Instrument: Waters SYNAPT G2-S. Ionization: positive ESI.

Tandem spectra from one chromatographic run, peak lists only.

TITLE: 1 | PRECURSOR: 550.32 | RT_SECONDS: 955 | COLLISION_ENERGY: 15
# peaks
(550.31,100)  (505.26,9)  (165.09,7)  (109.10,4)
(367.22,4)  (156.06,3)  (506.27,3)  (170.08,3)
(197.12,3)  (138.06,3)  (183.10,3)  (123.04,2)
(275.10,2)  (86.10,2)  (243.07,2)  (137.10,2)
(249.02,2)  (225.11,2)

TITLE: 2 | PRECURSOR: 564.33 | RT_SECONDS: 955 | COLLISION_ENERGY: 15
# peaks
(564.33,100)  (165.09,8)  (126.09,4)  (215.07,4)
(137.09,3)  (382.24,3)  (184.10,3)  (519.28,3)
(212.14,3)  (211.13,3)  (229.06,3)  (366.86,2)
(519.27,2)  (360.16,2)  (123.05,2)  (109.10,2)
(86.09,2)  (319.94,2)

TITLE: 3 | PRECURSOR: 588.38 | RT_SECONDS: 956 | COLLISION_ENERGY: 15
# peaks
(588.38,100)  (441.21,34)  (50.22,14)  (432.25,10)
(544.32,8)  (151.75,8)  (125.12,8)  (117.64,8)
(112.08,7)  (442.20,7)  (190.73,6)  (127.36,6)
(148.67,6)  (196.41,6)  (567.57,6)  (569.69,6)
(545.33,6)  (360.50,5)

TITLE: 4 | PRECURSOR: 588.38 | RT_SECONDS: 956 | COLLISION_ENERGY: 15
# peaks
(588.38,100)  (441.20,19)  (543.32,13)  (279.17,6)
(247.14,6)  (442.22,6)  (469.77,6)  (241.20,5)
(502.54,5)  (486.26,5)  (442.20,5)  (544.33,5)
(447.67,4)  (567.44,4)  (218.12,4)  (84.05,4)
(443.20,3)  (499.78,3)

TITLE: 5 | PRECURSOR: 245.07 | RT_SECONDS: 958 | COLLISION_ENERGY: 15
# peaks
(245.06,100)  (244.94,39)  (111.32,38)  (219.29,38)
(220.46,35)  (194.96,34)  (215.47,30)  (89.22,28)
(158.85,23)  (194.98,22)  (71.98,20)  (140.63,20)
(183.95,20)

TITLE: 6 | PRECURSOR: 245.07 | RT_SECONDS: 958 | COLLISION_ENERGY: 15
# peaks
(135.06,100)  (164.97,90)  (137.08,87)  (245.06,80)
(194.96,80)  (184.15,73)  (151.11,60)  (118.27,57)
(89.18,50)  (169.87,50)

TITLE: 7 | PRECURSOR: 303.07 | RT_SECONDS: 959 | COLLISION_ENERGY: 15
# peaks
(148.11,100)  (222.37,84)  (261.16,73)  (203.19,70)
(55.05,69)  (261.65,65)  (97.07,63)  (203.79,62)
(51.63,57)  (254.87,57)  (60.68,56)  (72.51,52)
(147.39,50)  (225.02,50)  (131.79,49)  (236.65,49)
(73.63,48)  (136.77,48)

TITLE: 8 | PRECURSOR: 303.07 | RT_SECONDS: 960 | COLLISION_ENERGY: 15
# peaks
(303.07,100)  (193.58,92)  (148.20,86)  (261.16,78)
(225.91,55)  (263.15,53)  (80.06,49)  (158.98,47)
(105.27,45)  (252.95,45)  (269.99,43)  (184.13,39)
(268.40,39)  (151.11,37)  (287.12,37)  (274.16,35)
(86.90,33)  (155.29,31)

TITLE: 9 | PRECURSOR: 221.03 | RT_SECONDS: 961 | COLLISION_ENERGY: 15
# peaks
(107.54,100)  (221.03,82)  (167.58,78)  (133.73,70)
(135.35,69)  (83.47,63)  (125.81,56)  (207.04,55)
(199.63,52)  (211.07,52)  (105.87,49)  (69.53,49)
(79.02,48)  (123.91,47)  (154.17,47)  (52.39,46)
(64.81,46)  (100.93,45)

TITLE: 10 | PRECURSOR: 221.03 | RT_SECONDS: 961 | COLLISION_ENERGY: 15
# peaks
(72.70,100)  (114.74,53)  (207.25,47)  (194.68,46)
(98.34,41)  (142.03,41)  (221.03,41)  (191.01,40)
(208.11,31)  (89.32,26)  (61.86,26)  (79.01,26)
(119.13,24)  (209.03,23)  (75.53,22)  (89.41,20)
(171.63,20)  (189.02,20)

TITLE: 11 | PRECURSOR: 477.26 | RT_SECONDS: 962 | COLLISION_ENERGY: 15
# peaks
(477.26,100)  (432.20,76)  (294.17,30)  (433.21,24)
(433.20,23)  (145.10,20)  (64.66,19)  (147.48,18)
(247.97,17)  (276.09,17)  (371.03,17)  (434.22,15)
(266.18,14)  (394.72,13)  (76.73,13)  (310.15,13)
(127.37,13)  (132.42,12)

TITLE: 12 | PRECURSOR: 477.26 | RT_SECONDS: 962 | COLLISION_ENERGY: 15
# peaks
(477.26,100)  (294.17,30)  (433.21,29)  (432.20,22)
(433.20,22)  (449.76,18)  (432.19,18)  (140.07,17)
(234.04,16)  (380.92,15)  (276.09,14)  (434.21,14)
(86.10,14)  (270.05,14)  (342.96,13)  (459.25,12)
(440.63,12)  (328.40,12)
